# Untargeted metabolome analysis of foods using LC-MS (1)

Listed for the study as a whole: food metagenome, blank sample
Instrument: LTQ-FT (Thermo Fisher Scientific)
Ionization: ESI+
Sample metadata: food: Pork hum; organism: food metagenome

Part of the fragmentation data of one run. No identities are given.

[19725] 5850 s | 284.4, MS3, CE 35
266.4 999; 240.2 54; 111.9 67; 109.0 61

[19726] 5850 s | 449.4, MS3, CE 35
431.3 999; 295.6 143; 195.6 263; 154.8 197

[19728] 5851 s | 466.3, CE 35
448.2 999; 423.2 331; 312.5 26

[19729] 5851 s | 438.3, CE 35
421.2 71; 420.3 999; 395.2 21; 364.4 25; 284.4 255; 266.3 33

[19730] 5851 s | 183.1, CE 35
165.0 999; 146.9 459; 129.0 129

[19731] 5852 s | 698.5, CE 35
680.3 999; 631.6 527; 624.2 265; 597.9 364; 571.1 668; 557.6 99; 523.2 81; 442.4 553; 424.5 287; 387.4 640; 386.5 340; 382.8 142; 319.9 301; 296.3 192

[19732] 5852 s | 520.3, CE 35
502.5 76; 489.1 999; 383.1 57; 369.3 55; 184.0 22

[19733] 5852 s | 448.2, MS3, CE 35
431.4 553; 405.3 190; 392.6 56; 334.5 107; 294.2 513; 293.5 999; 292.5 204; 154.9 182

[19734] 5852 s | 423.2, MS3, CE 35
393.2 360; 367.1 352; 325.4 395; 172.8 999; 150.3 231

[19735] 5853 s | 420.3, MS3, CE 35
266.3 999

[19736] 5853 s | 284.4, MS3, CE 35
278.4 22; 266.5 999; 240.4 149; 110.6 27; 109.0 34; 95.2 32; 84.9 97

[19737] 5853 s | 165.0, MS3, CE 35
147.0 999; 128.9 260; 86.9 26

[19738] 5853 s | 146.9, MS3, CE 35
128.9 608; 111.0 72; 87.0 72; 68.8 999

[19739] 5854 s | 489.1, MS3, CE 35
383.3 999; 369.2 821; 293.0 314; 265.3 41; 263.4 80; 251.3 150; 247.0 99; 229.1 394; 215.1 124; 207.0 344; 200.8 128; 185.4 191; 173.2 205; 157.0 319

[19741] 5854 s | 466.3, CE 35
448.3 999; 423.3 419; 367.6 22; 310.2 53

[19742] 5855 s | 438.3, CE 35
421.3 44; 420.3 999; 395.2 50; 284.4 315; 266.4 70

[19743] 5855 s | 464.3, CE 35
446.4 999; 421.4 21; 310.3 300; 292.4 62

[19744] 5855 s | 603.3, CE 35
585.3 305; 567.4 67; 521.2 69; 441.2 605; 363.5 54; 361.4 999; 317.0 285; 287.3 617; 282.0 117; 268.9 397; 259.4 57; 225.2 82; 200.8 61; 189.2 148

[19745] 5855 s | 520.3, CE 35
502.4 61; 489.2 999; 383.3 50; 369.2 119; 293.1 34; 183.9 29

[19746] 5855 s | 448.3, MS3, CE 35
404.4 139; 349.0 105; 294.3 601; 293.2 241; 292.4 999; 279.1 41; 251.3 131; 196.6 41; 166.8 139; 155.0 262; 152.5 414

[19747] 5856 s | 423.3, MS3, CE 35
352.8 500; 297.4 538; 289.7 999; 248.2 287; 172.8 897

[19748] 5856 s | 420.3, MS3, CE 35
266.3 999

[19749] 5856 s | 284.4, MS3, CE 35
266.5 999; 240.1 692; 87.7 320

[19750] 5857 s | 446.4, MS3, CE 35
292.4 999

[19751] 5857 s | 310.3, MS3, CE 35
292.5 750; 222.3 999; 149.2 539; 99.8 378

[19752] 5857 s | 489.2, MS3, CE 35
383.2 999; 369.3 466; 367.3 143; 293.0 389; 265.0 155; 247.2 174; 244.2 289; 233.2 175; 231.2 126; 229.1 253; 209.2 71; 207.2 78; 202.8 83; 157.1 102

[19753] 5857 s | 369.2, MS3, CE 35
249.2 232; 185.0 999; 126.8 910; 105.0 254

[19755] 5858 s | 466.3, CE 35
449.1 22; 448.2 999; 435.2 22; 423.3 251; 312.5 22

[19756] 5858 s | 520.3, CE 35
502.5 35; 489.2 999; 383.2 36; 369.1 94; 293.2 47

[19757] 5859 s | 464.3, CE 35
446.4 999; 310.5 233; 292.5 53

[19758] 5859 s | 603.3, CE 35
586.6 92; 585.4 426; 567.3 70; 559.4 61; 529.5 115; 475.4 126; 441.3 173; 431.1 115; 361.4 894; 335.2 194; 317.5 90; 287.4 402; 283.1 100; 269.1 999

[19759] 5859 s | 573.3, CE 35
555.4 38; 554.4 30; 537.4 21; 489.2 999; 445.1 22; 369.3 34

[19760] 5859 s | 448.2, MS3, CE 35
312.3 163; 294.2 999; 292.6 83; 251.2 524; 180.8 194; 166.8 73; 155.1 87; 149.3 37

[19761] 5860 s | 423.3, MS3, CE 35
380.3 264; 353.1 623; 325.1 436; 172.9 999; 165.2 377; 110.1 254

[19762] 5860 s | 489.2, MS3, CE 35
444.6 104; 383.2 976; 369.2 564; 335.3 171; 293.1 999; 265.3 469; 262.9 313; 247.3 196; 233.1 88; 229.0 341; 209.2 192; 207.1 170; 184.9 131; 167.2 82

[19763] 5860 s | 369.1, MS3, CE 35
361.8 215; 249.0 331; 182.2 999; 107.7 224

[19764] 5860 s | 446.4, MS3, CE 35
292.3 999

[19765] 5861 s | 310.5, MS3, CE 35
292.3 999; 273.0 641; 266.0 221; 242.4 260; 240.1 222; 228.4 549; 129.1 652; 114.2 161; 109.0 91; 95.1 359

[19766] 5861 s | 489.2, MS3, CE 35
383.1 999; 369.1 204; 293.2 497; 280.9 192; 263.3 43; 246.9 256; 233.2 296; 229.1 452; 207.1 491; 191.2 51; 145.2 32

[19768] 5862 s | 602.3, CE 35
584.6 410; 583.9 999; 542.9 172; 538.0 194; 517.5 171; 509.3 286; 489.5 732; 488.9 600; 462.9 290; 425.4 194; 417.1 412; 368.0 230; 347.8 312; 265.4 246

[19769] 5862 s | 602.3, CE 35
585.4 362; 584.8 132; 567.4 101; 489.1 100; 486.5 93; 472.3 147; 461.3 113; 440.9 119; 361.4 741; 357.6 82; 335.3 156; 317.0 192; 287.4 631; 269.3 999

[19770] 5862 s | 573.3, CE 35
563.9 29; 537.8 22; 518.0 37; 489.2 999; 488.5 147; 369.1 36; 293.0 80; 214.1 20; 197.0 21

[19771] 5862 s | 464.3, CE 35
446.4 999; 310.4 294; 292.3 43

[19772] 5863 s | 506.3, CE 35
489.0 999; 470.4 28; 413.4 23; 387.8 21; 383.3 33; 360.2 27; 295.2 48; 293.3 23; 278.2 28; 277.1 146

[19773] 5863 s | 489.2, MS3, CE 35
479.1 827; 383.4 999; 368.9 253; 293.1 243; 277.8 236; 263.0 525; 247.1 148; 208.8 689; 207.0 92; 192.1 665; 177.7 93; 139.1 93

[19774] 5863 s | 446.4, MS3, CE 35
292.3 999

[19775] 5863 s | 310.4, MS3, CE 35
292.5 999; 228.4 426; 217.8 208; 179.1 675; 122.8 57; 110.2 489

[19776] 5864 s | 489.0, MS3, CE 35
470.6 413; 448.2 231; 383.2 732; 369.2 283; 355.6 122; 292.9 999; 252.1 155; 246.9 94; 242.8 153; 228.9 520; 209.9 85; 209.2 285; 207.3 497

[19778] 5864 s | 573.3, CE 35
555.2 24; 489.2 999; 383.2 80; 369.3 88

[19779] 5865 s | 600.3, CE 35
584.6 250; 583.7 999; 574.5 109; 558.3 177; 555.4 124; 530.3 80; 523.1 232; 503.3 170; 489.1 455; 438.2 183; 406.4 158; 355.6 93; 294.9 220; 271.2 243

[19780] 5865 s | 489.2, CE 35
471.4 355; 445.2 59; 427.4 126; 383.2 999; 369.2 407; 368.6 62; 293.2 515; 265.0 164; 247.0 127; 232.9 85; 229.1 197; 209.3 63; 169.2 59; 167.3 66

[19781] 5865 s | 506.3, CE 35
489.2 999; 488.5 237; 487.5 63; 383.4 28; 311.0 21; 293.0 24; 277.3 71; 259.0 28; 252.9 20; 233.2 24

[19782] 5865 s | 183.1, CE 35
164.9 999; 146.9 483; 128.9 112

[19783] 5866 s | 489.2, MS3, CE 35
383.3 195; 369.4 37; 368.7 58; 293.1 999; 247.4 67; 233.2 28; 185.2 71

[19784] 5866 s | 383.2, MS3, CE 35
345.4 238; 263.1 999; 247.1 471; 229.1 318; 217.0 589; 119.1 328

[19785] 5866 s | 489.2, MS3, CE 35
368.9 666; 326.9 999; 293.4 258; 265.2 845; 213.8 509; 203.2 850; 188.2 662

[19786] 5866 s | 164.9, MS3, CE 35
146.9 999; 129.0 56

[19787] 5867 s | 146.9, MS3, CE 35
129.0 158; 68.9 999

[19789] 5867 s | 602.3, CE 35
587.4 742; 574.6 134; 570.7 167; 566.2 999; 501.5 447; 489.4 834; 398.1 177; 385.5 169; 369.3 136; 265.4 173; 195.0 308; 177.2 184

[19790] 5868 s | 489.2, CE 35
471.4 135; 428.0 191; 417.2 166; 397.6 131; 383.3 968; 369.2 574; 293.1 999; 265.1 320; 247.2 224; 229.1 488; 220.5 154; 209.2 172; 163.0 126; 143.0 165

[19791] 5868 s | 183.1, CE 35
164.9 999; 146.8 482; 129.0 99

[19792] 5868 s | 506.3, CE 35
489.3 999; 488.7 165; 487.3 168; 475.3 22; 471.3 20; 457.4 23; 439.4 54; 390.5 25; 383.9 30; 369.2 33; 277.4 82; 181.3 24

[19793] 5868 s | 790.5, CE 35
774.3 116; 773.5 999; 772.7 166; 755.8 487; 755.2 573; 673.8 178; 660.6 107; 655.4 599; 646.6 161; 633.6 445; 632.3 165; 615.5 119; 511.9 126; 493.4 95

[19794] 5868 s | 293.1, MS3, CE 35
282.2 232; 247.1 190; 229.1 999; 138.5 108; 119.2 838

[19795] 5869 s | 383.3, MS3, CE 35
229.0 999; 207.4 438

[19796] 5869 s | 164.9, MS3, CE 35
146.9 999; 128.9 286

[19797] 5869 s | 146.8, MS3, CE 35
140.5 74; 129.0 999; 128.4 68; 68.8 859

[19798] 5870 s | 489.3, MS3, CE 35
369.3 647; 330.0 507; 293.4 531; 247.1 999; 229.2 602

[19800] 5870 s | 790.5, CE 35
772.5 999; 754.4 578; 736.6 243; 672.2 335; 654.5 544; 649.7 25; 632.4 504; 631.6 164; 614.4 244; 613.3 37; 553.8 25; 531.6 78; 491.3 118; 451.6 33

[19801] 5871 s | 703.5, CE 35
685.5 999; 662.0 228; 618.8 160; 604.7 256; 603.6 956; 564.0 302; 546.5 415; 545.4 377; 508.7 261; 409.4 300; 373.5 332; 352.7 265; 351.5 360; 317.2 475

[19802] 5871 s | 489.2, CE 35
471.5 291; 470.2 112; 451.7 87; 445.4 189; 428.4 136; 427.5 217; 383.2 999; 369.1 441; 325.6 99; 293.1 412; 263.1 241; 233.0 74; 229.0 476; 202.9 85

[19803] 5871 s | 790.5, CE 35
774.4 157; 773.5 837; 772.8 470; 755.6 999; 754.2 118; 737.4 290; 655.4 940; 650.3 99; 633.3 236; 632.3 298; 615.6 114; 614.6 272; 532.8 179; 412.9 138

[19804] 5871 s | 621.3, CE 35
603.4 115; 602.7 999; 562.6 93; 553.7 129; 489.8 196; 484.7 129; 479.4 154; 447.8 172; 352.5 115; 293.3 108; 287.1 318; 249.2 126; 221.1 195; 183.0 230

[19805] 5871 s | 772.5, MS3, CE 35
754.4 999; 737.8 205; 736.8 663; 696.0 142; 654.7 332; 654.0 239; 631.5 735; 613.6 44; 520.2 143; 517.4 350; 491.4 114; 460.5 408; 351.3 284

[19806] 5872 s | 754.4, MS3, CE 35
736.7 124; 613.5 999; 491.4 114; 400.8 21

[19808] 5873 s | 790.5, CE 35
780.8 34; 772.4 999; 759.4 37; 754.4 548; 736.6 149; 672.4 294; 654.5 631; 632.4 277; 631.5 262; 618.3 82; 614.6 138; 613.5 274; 531.8 47; 491.3 188

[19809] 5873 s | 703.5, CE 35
686.4 147; 685.4 989; 659.5 233; 604.7 186; 603.6 660; 563.6 280; 545.6 999; 410.3 192; 409.5 343; 389.5 138; 373.4 463; 353.4 332; 318.1 197; 317.4 315

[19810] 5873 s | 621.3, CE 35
603.6 376; 584.8 223; 533.7 292; 522.7 92; 518.2 148; 511.4 278; 499.3 114; 491.6 84; 490.2 999; 489.2 332; 390.4 178; 361.3 285; 283.4 152; 207.5 112

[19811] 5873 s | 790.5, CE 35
774.5 93; 773.3 999; 755.7 441; 755.0 327; 737.6 129; 712.5 89; 673.3 283; 672.3 162; 655.4 357; 654.3 163; 633.5 149; 632.5 211; 615.4 162; 614.4 182

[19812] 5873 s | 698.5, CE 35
680.0 999; 663.7 504; 662.6 633; 639.7 776; 632.4 898; 598.6 856; 589.4 599; 538.0 490; 491.3 645; 417.2 503; 311.4 869; 293.0 572; 269.3 923; 267.4 616

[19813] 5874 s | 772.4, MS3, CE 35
754.7 799; 753.6 133; 736.6 255; 654.7 105; 631.6 999; 613.5 106; 522.2 35; 308.2 73; 268.6 85; 213.6 28

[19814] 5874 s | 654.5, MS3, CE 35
556.6 494; 392.2 723; 374.1 298; 337.4 110; 336.4 139; 318.3 999; 312.4 28; 238.1 190; 220.2 130

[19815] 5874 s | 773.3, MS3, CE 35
756.2 55; 755.5 370; 754.8 226; 632.5 999; 631.7 185; 614.4 365; 273.1 339

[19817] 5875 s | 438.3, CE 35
420.3 999; 395.1 30; 284.3 265; 266.4 30

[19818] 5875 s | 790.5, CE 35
773.4 73; 772.4 802; 754.4 999; 736.5 85; 732.7 42; 672.2 293; 654.4 669; 632.4 155; 631.7 238; 614.5 71; 613.5 185; 531.4 127; 525.5 44; 491.5 34

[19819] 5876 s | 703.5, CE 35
685.4 999; 609.8 124; 603.6 361; 589.5 117; 563.5 321; 546.4 104; 545.7 195; 409.3 275; 407.2 125; 405.5 107; 373.4 321; 354.5 115; 353.3 140; 317.4 273

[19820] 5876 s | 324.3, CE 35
307.4 478; 306.4 491; 285.8 28; 268.2 999; 264.2 49; 263.2 107; 254.0 23; 245.2 157; 240.2 128; 212.2 25; 189.3 26; 179.0 38; 163.2 34; 155.0 28

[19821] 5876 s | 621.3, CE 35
603.5 579; 602.7 999; 590.8 134; 575.1 167; 553.3 203; 552.4 137; 489.1 49; 453.3 254; 434.4 114; 405.2 66; 361.3 526; 273.0 92; 269.6 64; 210.8 120

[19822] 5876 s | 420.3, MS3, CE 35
266.3 999

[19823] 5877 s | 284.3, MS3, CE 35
266.4 999

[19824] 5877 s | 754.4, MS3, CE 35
736.7 95; 613.5 999; 492.6 34; 491.4 110; 264.5 28
